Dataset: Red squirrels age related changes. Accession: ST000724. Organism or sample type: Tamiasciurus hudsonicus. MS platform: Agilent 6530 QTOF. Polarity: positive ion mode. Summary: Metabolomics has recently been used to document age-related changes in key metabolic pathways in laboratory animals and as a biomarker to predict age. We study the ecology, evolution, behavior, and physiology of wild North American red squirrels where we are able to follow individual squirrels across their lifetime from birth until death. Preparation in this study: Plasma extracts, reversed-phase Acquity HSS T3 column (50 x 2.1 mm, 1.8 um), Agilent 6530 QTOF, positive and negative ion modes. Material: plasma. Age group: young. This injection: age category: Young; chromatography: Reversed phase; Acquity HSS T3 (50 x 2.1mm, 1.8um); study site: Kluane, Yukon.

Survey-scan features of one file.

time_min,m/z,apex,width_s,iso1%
23.97,983.737,2.4e3,4,95
23.98,715.576,1.2e4,4,44
23.98,384.746,5.3e3,5,47
23.98,750.564,5.2e3,4,52
23.98,726.547,4.8e3,5,-
23.98,722.557,4.8e3,4,-
23.98,611.351,3.5e3,4,-
23.98,623.316,3.2e3,5,-
23.98,294.176,2.9e3,4,-
23.98,612.352,2.5e3,5,-
23.98,760.580,2.4e3,7,-
23.99,768.556,9.5e3,4,52
23.99,590.477,4.8e3,6,-
23.99,799.561,2.5e3,4,-
23.99,113.976,3.9e3,7,-
23.99,158.998,2.3e3,8,-
24.00,101.965,8.1e3,7,-
24.00,138.972,4.8e3,7,-
24.00,135.927,2.9e3,7,-
24.00,290.927,2.6e3,6,-
24.00,421.756,2.3e3,5,67
24.01,159.982,7.9e3,7,18
24.01,167.010,6.3e3,7,-
24.01,305.019,2.8e3,4,-
24.01,593.470,2.8e3,4,32
24.01,788.588,2.5e3,2,-
24.02,127.957,1.2e4,7,-
24.02,173.961,1.1e4,8,-
24.02,174.958,7.5e3,7,-
24.02,917.724,5.5e3,5,76
24.02,701.558,5.3e3,6,-
24.02,702.549,5.1e3,4,-
24.02,133.930,4.1e3,6,-
24.02,158.011,2.3e3,6,-
24.03,409.755,1.6e4,4,46
24.03,917.718,5.4e3,4,77
24.03,176.953,4.6e3,6,-
24.03,98.962,4.2e3,7,-
24.03,901.723,4.0e3,4,66
24.03,144.969,3.4e3,7,-
